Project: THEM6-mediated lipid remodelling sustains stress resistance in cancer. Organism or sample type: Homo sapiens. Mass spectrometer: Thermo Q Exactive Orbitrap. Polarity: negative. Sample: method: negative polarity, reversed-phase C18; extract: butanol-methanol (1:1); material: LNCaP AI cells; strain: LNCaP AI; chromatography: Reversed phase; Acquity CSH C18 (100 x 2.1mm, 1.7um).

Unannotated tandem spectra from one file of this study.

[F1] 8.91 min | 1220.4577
major: m/z 96.9696, 172.9987, 181.1546, 198.9188, 300.8680, 318.8791, 540.7210

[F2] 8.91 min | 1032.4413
major: m/z 198.9171, 216.9294, 281.2491, 716.5265, 836.4819
moderate: m/z 78.9588, 96.9696, 152.9956, 255.2331
minor: m/z 244.8760, 283.2646, 307.2627, 398.4229, 651.9413

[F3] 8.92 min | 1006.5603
major: m/z 96.9696
moderate: m/z 78.9586, 176.9359
minor: m/z 91.1232, 94.1329, 95.0665, 194.9464, 387.0990, 467.4283, 665.6030, 791.2194

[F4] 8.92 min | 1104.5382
major: m/z 78.9587, 96.9697
moderate: m/z 154.1792, 176.9360, 194.9482, 459.5374, 908.5895
minor: m/z 98.9516, 164.1022, 210.2121, 498.2398

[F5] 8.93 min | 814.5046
major: m/z 281.2488
moderate: m/z 152.9959, 255.2332, 283.2645, 307.2646, 419.2573, 716.5260, 727.5305
minor: m/z 78.9588, 96.9697, 140.0119, 282.2523, 437.2680, 452.2781

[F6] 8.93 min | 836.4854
major: m/z 281.2490
moderate: m/z 96.9695, 255.2333, 716.5264
minor: m/z 78.9587, 173.1075, 190.1601, 253.2144, 282.2529, 406.4839

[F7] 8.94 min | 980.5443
major: m/z 96.9696
moderate: m/z 78.9588, 176.9360
minor: m/z 194.9473, 882.5671

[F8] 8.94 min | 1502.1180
major: m/z 281.2487
moderate: m/z 255.2331, 282.2511, 716.5255, 717.5323
minor: m/z 117.5622, 256.2346, 339.8557, 473.3757, 568.0477, 733.1019, 990.5590, 1123.4227, 1334.2394

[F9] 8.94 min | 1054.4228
major: m/z 96.9694, 281.2506, 716.5298
moderate: m/z 78.9590, 198.9183, 326.8072, 341.9344

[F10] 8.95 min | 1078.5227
major: m/z 96.9696
moderate: m/z 78.9588, 176.9362, 194.9470, 882.5694
minor: m/z 126.9633, 299.1537, 559.2775, 960.6354

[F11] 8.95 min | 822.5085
major: m/z 305.2488
moderate: m/z 279.2333, 724.5300
minor: m/z 436.2852, 526.8331

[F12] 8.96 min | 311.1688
major: m/z 311.1691
minor: m/z 73.9052, 183.0129, 288.1761, 297.8543

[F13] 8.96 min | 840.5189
major: m/z 281.2489
moderate: m/z 742.5419
minor: m/z 78.9588, 140.0119, 152.9960, 196.0376, 282.2518, 309.2809, 335.2956, 337.3113, 478.2922, 753.5430

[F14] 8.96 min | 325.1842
major: m/z 325.1848
minor: m/z 101.9675, 160.0828, 229.1329

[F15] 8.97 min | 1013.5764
major: m/z 283.2648, 915.6008
moderate: m/z 175.1180, 241.0122, 333.2801, 581.3111, 755.3048
minor: m/z 99.9642, 150.9199

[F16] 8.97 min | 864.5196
major: m/z 283.2645, 303.2333
moderate: m/z 766.5428
minor: m/z 78.9589, 96.9697, 140.0119, 196.0383, 259.2431, 281.2489, 304.2354, 305.2492, 480.3102, 767.5381

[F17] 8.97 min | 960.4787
major: m/z 281.2488
moderate: m/z 96.9695, 742.5435, 862.5032
minor: m/z 78.9583, 198.9173, 216.9280, 652.5838, 669.9211, 758.2438

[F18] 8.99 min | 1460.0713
major: m/z 281.2492
moderate: m/z 255.2326, 282.2515
minor: m/z 332.4030, 430.4591, 444.7829, 716.5222, 717.5266, 742.5349, 906.6744

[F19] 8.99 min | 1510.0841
major: m/z 281.2491, 303.2338
moderate: m/z 283.2643, 742.5422, 766.5411
minor: m/z 128.4595, 134.4667, 220.3824, 233.6211, 282.2534, 480.3098, 499.1910, 531.9640, 887.8124

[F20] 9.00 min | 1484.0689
major: m/z 281.2489, 303.2333, 766.5422
moderate: m/z 150.0499, 182.1790, 255.2330, 283.2645, 296.1058, 395.8724, 1090.9491, 1198.0262

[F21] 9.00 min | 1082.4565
major: m/z 216.9284, 303.2328, 766.5380, 886.5038
moderate: m/z 96.9694, 198.9189, 283.2638, 719.3430, 902.2632, 1004.4900
minor: m/z 99.9100, 391.8983

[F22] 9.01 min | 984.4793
major: m/z 303.2334, 766.5450, 886.5088
moderate: m/z 96.9696, 198.9182, 283.2649
minor: m/z 78.9585, 168.1909, 216.9272, 364.3805, 390.8459, 429.3584, 480.3086, 931.0031

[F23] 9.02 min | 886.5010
major: m/z 283.2647, 303.2340
moderate: m/z 766.5413
minor: m/z 86.8771, 96.9697, 101.0951, 541.1650

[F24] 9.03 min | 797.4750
major: m/z 152.9958, 281.2491
moderate: m/z 78.9587, 417.2409, 699.5024
minor: m/z 84.9017, 96.9597, 96.9694, 156.0180, 255.9623, 435.2491, 536.4500

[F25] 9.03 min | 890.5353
major: m/z 283.2642, 303.2330, 305.2481, 309.2800, 329.2491, 792.5596
moderate: m/z 96.9694, 307.2645
minor: m/z 78.9586, 140.0119, 196.0383, 241.0115, 284.2694, 308.2680

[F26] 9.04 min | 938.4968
major: m/z 281.2489, 742.5402
moderate: m/z 96.9696
minor: m/z 115.0723, 128.0372, 404.7927, 476.5065, 533.7281, 545.7917

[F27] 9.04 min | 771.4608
major: m/z 152.9962, 255.2332, 281.2488, 673.4833
moderate: m/z 78.9587, 391.2276, 409.2362, 417.2401
minor: m/z 85.9005, 96.9603, 96.9700, 248.8571, 250.0536, 674.4915

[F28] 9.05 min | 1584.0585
major: m/z 281.2484, 742.5372
minor: m/z 110.5189, 160.6084, 200.5366, 273.9995, 292.2233, 297.9071, 315.3365, 426.8188, 517.3194, 856.2114

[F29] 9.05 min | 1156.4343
major: m/z 216.9283, 281.2487, 742.5457, 862.5053
moderate: m/z 96.9693, 198.9175, 281.2775, 314.9053, 397.8380, 470.3019, 477.9196, 782.4985, 1007.8018, 1051.5355

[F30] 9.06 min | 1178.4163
major: m/z 216.9286, 281.2478, 318.8783, 964.4551
moderate: m/z 96.9696, 300.8672, 322.1375, 336.8888, 348.2615, 742.5372, 928.8440

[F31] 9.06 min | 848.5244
major: m/z 305.2487, 331.2632
moderate: m/z 750.5447
minor: m/z 69.0253, 166.0369, 168.0430, 217.0527, 248.3135, 472.4670

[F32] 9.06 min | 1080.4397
major: m/z 281.2488
moderate: m/z 96.9697, 198.9183, 300.8654, 742.5407
minor: m/z 78.9586, 216.9290, 318.8749, 321.2914, 336.8853, 862.5065, 880.3959, 946.2561, 964.4425

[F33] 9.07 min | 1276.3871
major: m/z 281.2483, 300.8667, 318.8773, 336.8872, 742.5399
moderate: m/z 127.0116, 182.0868, 207.9055, 412.7348, 434.8665, 964.4498, 1053.9480

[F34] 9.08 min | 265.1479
major: m/z 265.1479
moderate: m/z 96.9601
minor: m/z 72.0786, 167.1336, 208.9155

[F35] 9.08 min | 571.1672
major: m/z 473.1899
minor: m/z 303.0929, 355.6549, 418.7813, 442.7739, 442.8351, 474.1933, 491.1966, 551.8654

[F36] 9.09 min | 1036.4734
major: m/z 96.9695, 281.2487
moderate: m/z 78.9589, 176.9358, 194.9461, 334.7137, 355.7190, 356.8137, 462.0324, 530.1331, 564.7747, 742.5391

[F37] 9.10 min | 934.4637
major: m/z 96.9696, 253.2173, 281.2488, 716.5249
moderate: m/z 78.9587, 198.9176, 216.9278, 283.2654, 836.4963
minor: m/z 249.1851, 646.3052, 725.4745, 809.8149, 879.9955

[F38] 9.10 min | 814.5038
major: m/z 253.2175, 281.2487, 283.2646, 305.2491
moderate: m/z 96.9694, 152.9957, 255.2333, 716.5264, 754.5803
minor: m/z 78.9587, 307.2634, 311.2977, 419.2571, 727.5286

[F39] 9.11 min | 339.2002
major: m/z 339.2003
minor: m/z 110.9331, 110.9409, 126.8595, 148.0325, 162.8053, 183.0121, 326.0079

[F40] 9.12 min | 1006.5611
major: m/z 96.9697
moderate: m/z 78.9590, 176.7942
minor: m/z 75.0888, 176.9353, 177.0201, 216.9297, 256.0168, 277.2125, 590.8572

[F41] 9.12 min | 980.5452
major: m/z 96.9698
moderate: m/z 78.9587, 955.6583
minor: m/z 87.8658, 90.9943, 97.9388, 121.0708, 176.0101, 194.9458, 308.9404, 582.0031, 833.5955, 883.6605

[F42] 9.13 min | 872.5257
major: m/z 283.2420, 327.2331, 774.5428
moderate: m/z 78.9585, 96.9695, 464.3134
minor: m/z 390.2924, 396.8970, 444.7333, 446.3064, 454.3613, 539.9343, 550.5953, 775.5443

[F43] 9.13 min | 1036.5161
major: m/z 96.9696
moderate: m/z 78.9586, 176.9361, 194.9469
minor: m/z 76.0056, 278.3234, 520.4698, 540.5297, 728.5878, 742.5391, 766.1478, 812.4462, 840.5706

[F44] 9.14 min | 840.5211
major: m/z 152.9959, 281.2488, 283.2644
moderate: m/z 78.9587, 96.9696, 255.2333, 279.2330, 305.2488, 307.2647, 333.2802, 419.2572, 437.2682, 742.5426, 753.5470

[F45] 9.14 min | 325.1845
major: m/z 325.1845
minor: m/z 127.8592, 183.0118, 200.1376, 291.1932

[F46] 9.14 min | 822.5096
major: m/z 305.2491
moderate: m/z 436.2839, 724.5318
minor: m/z 78.9588, 96.9697, 306.2522, 418.2719

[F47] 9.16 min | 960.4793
major: m/z 96.9695, 281.2490, 307.2637, 742.5406
moderate: m/z 78.9587, 198.9182, 255.2329, 279.2325, 283.2641, 862.5060
minor: m/z 216.9284, 522.7315, 730.9466, 787.2405

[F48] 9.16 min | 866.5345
major: m/z 281.2488, 307.2646, 768.5602
moderate: m/z 78.9586, 96.9696, 152.9961, 279.2328, 309.2803, 337.3116, 779.5677
minor: m/z 140.0119, 305.2480, 361.3119, 473.3018

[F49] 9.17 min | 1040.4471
major: m/z 216.9285, 305.2493, 724.5336, 844.4924
moderate: m/z 96.9697, 198.9184
minor: m/z 78.9588, 104.9176, 111.9476, 133.1165, 153.1936, 436.2834, 747.3148

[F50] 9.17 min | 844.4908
major: m/z 281.2491, 305.2492
moderate: m/z 295.2648, 724.5327, 784.5917
minor: m/z 96.9697, 134.9981, 196.0391, 262.9980, 284.2666, 307.2624, 371.7524, 436.2835, 687.4838

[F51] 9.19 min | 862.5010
major: m/z 283.2641, 303.2325
moderate: m/z 62.9302, 72.8978, 98.9725, 329.2472, 537.0427, 766.5384

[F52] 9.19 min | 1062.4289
major: m/z 96.9696, 305.2484
moderate: m/z 78.9587, 90.9602, 164.0425, 216.9294, 275.7653, 300.8659, 318.8765, 671.2061, 705.6247, 724.5269, 844.4879, 946.4470

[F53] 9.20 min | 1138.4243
major: m/z 216.9283, 305.2494, 844.4906
moderate: m/z 219.0763, 515.1617, 552.7971, 575.1506, 592.2061, 724.5380

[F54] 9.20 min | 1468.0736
major: m/z 305.2488
moderate: m/z 216.9602, 247.0419, 279.2328, 281.2503, 415.2430, 649.8726, 724.5311, 742.5398, 914.9415, 1102.9210, 1263.6458
minor: m/z 102.0694, 102.9154

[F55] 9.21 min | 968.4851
major: m/z 96.9696, 305.2491, 750.5460
moderate: m/z 78.9587, 870.5052
minor: m/z 154.0973, 176.9363, 198.9184, 235.9769, 505.3738, 510.6193, 604.8634, 714.4067

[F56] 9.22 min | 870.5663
major: m/z 96.9696, 305.2484
moderate: m/z 78.9587, 750.5473
minor: m/z 138.8703, 192.9262, 192.9436, 278.1560, 281.2491, 367.9509, 653.6833, 672.8723

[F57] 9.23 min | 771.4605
major: m/z 152.9963, 255.2335, 281.2492
moderate: m/z 78.9587, 282.2519, 283.2540, 307.2643, 308.2667, 309.2715, 391.2249, 417.2393, 673.4806
minor: m/z 409.2379, 484.3235

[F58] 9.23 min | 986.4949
major: m/z 281.2489, 307.2644, 768.5589
moderate: m/z 78.9588, 96.9695, 198.9180, 888.5182
minor: m/z 112.8524, 216.9287, 279.2332, 425.1888, 540.0791, 892.9304, 932.2440

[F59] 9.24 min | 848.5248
major: m/z 305.2490
moderate: m/z 462.2991, 750.5474
minor: m/z 78.9588, 96.9696, 140.0119, 306.2523, 444.2892, 751.5509

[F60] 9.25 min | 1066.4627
major: m/z 96.9695, 305.2492, 750.5427, 870.5019
moderate: m/z 78.9586, 198.9179, 216.9288
minor: m/z 217.0927, 277.0915, 418.1739, 462.2961, 543.1091, 577.5825

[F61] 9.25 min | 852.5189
major: m/z 291.2335, 305.2480, 754.5394
moderate: m/z 100.1235, 139.8344, 265.2296, 283.2655, 338.6921, 594.7544
minor: m/z 119.9826

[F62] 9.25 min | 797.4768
major: m/z 152.9960, 281.2490
moderate: m/z 417.2406, 699.5032
minor: m/z 70.0836, 78.9586, 96.9691, 97.9344, 187.2125

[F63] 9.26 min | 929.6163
major: m/z 283.2633, 347.2957, 929.6204
moderate: m/z 78.9587, 122.0854, 201.1740, 372.6820, 473.0570

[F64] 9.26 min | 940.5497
major: m/z 96.9696
moderate: m/z 78.9587, 176.9359, 194.9471
minor: m/z 123.1330, 156.1630, 212.8259, 418.2572, 454.1677, 516.0756, 556.0397, 847.4994, 860.4614, 915.9567

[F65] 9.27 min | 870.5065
major: m/z 305.2494
moderate: m/z 96.9699, 750.5516
minor: m/z 65.0312, 78.9588, 96.9752, 152.9369, 462.2989, 472.0906, 540.7574, 682.6307, 710.0540

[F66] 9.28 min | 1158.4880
major: m/z 96.9695, 198.9176, 216.9282
moderate: m/z 314.9076
minor: m/z 84.9600

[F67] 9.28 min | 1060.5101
major: m/z 96.9696, 198.9185, 216.9283
moderate: m/z 78.9588
minor: m/z 105.0095, 141.1257, 346.2997, 388.7529, 584.9050, 721.6375, 892.9402

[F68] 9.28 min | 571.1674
major: m/z 473.1906
minor: m/z 83.9734, 302.1628, 416.4318, 474.1922, 495.8875

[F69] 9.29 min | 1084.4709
major: m/z 78.9588, 96.9695, 307.2649, 888.5192
moderate: m/z 121.9908, 198.9185, 216.9285, 394.3008, 450.1836, 462.4325, 484.0445, 494.7092, 651.1803, 768.5622

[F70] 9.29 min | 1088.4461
major: m/z 96.9695, 305.2497
moderate: m/z 78.0641, 198.9176, 216.9284, 238.8861, 750.5493

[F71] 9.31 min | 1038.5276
major: m/z 96.9695
moderate: m/z 78.9588, 176.9362, 194.9467, 842.5735
minor: m/z 116.1222, 134.9397, 171.0876, 217.1716, 222.9461, 773.6513, 845.7469

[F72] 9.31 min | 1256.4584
major: m/z 216.9285
moderate: m/z 96.9695, 198.9178, 314.9081
minor: m/z 98.0184, 157.0281, 488.8788, 538.6449, 1130.3081

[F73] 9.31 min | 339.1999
major: m/z 339.1999
minor: m/z 68.0821, 72.8823, 128.8647, 208.0699

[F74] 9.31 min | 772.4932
major: m/z 255.2333
moderate: m/z 227.2020, 674.5131
minor: m/z 78.9587, 96.9694, 152.9957, 256.2365, 281.2478, 282.2525, 436.2833

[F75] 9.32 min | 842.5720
major: m/z 96.9696
moderate: m/z 78.9588
minor: m/z 279.2334, 281.2488, 744.5557

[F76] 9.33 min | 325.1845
major: m/z 325.1846
minor: m/z 91.0283, 183.0121

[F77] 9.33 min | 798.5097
major: m/z 255.2332, 281.2487
moderate: m/z 700.5302
minor: m/z 78.9586, 96.9697, 282.2529, 436.2779, 444.2891, 462.2988

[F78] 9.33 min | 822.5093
major: m/z 305.2492
moderate: m/z 724.5291
minor: m/z 57.9840, 93.8841, 137.1316, 584.3608, 732.0813

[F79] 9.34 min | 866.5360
major: m/z 305.2490, 307.2645, 768.5571
moderate: m/z 78.9588, 96.9696, 279.2325, 281.2492, 283.2648
minor: m/z 140.0118, 152.9958, 196.0385, 309.2803, 374.6779, 480.3088

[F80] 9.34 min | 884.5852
major: m/z 96.9696
moderate: m/z 78.9586
minor: m/z 107.9481, 119.8834, 168.8427, 246.7771, 264.8617

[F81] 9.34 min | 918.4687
major: m/z 255.2333, 281.2488
moderate: m/z 78.9587, 96.9697, 198.9175, 241.0121, 283.2639, 700.5291, 820.4907
minor: m/z 152.9953, 216.9275, 336.3018, 436.2814, 462.3031

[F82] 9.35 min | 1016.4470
major: m/z 198.9180, 216.9289, 281.2489, 700.5354, 820.4895
moderate: m/z 96.9696, 255.2330
minor: m/z 78.9588, 103.8554, 117.0124, 136.8665, 342.6666, 409.4112

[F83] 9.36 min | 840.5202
major: m/z 279.2332, 283.2647
moderate: m/z 78.9588, 152.9959, 281.2487, 307.2641, 333.2797, 742.5442
minor: m/z 96.9696, 303.2337, 339.3310, 419.2589, 753.5508, 780.5958

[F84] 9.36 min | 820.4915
major: m/z 281.2491
moderate: m/z 255.2332, 700.5310
minor: m/z 78.9586, 88.0437, 96.9694, 436.2840, 701.5272, 745.9459

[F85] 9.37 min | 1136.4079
major: m/z 96.9698, 216.9288, 281.2482, 300.8659, 318.8760, 336.8875, 700.5354, 922.4344
moderate: m/z 78.9584, 137.0991, 178.1201, 198.9191, 581.8870, 820.4761

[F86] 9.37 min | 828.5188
major: m/z 281.2490
moderate: m/z 152.9958, 267.2337, 269.2495, 730.5423
minor: m/z 59.0362, 96.9695, 127.1628, 255.2334, 283.2638, 295.2654, 414.4397, 718.9034

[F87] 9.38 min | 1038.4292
major: m/z 96.9696, 281.2481, 700.5317
moderate: m/z 78.9588, 176.9358, 194.9476, 198.9192, 216.9285, 255.2345, 300.8661, 318.8764, 820.4859
minor: m/z 620.9977, 922.4293

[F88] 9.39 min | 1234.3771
major: m/z 300.8662, 318.8769, 336.8879
moderate: m/z 181.9257, 216.9283, 281.2484, 653.6803, 700.5264, 922.4304, 940.4670

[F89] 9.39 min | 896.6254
major: m/z 96.9697, 281.2489
moderate: m/z 78.9589, 700.5309
minor: m/z 156.8100, 255.2352, 464.1714, 673.4023, 684.4336, 771.5341, 861.1024

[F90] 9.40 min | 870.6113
major: m/z 96.9696
moderate: m/z 78.9587, 303.2322
minor: m/z 135.0950, 145.0552, 225.7771, 281.2461, 298.2054, 305.2494, 318.0514, 346.2311, 457.1206, 540.9937, 750.5492

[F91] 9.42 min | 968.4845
major: m/z 303.2333
moderate: m/z 78.9586, 96.9695, 750.5448, 870.5087
minor: m/z 91.0066, 91.0512, 198.9180, 259.2426, 305.2503, 464.3117, 536.9948, 542.8289, 889.0361
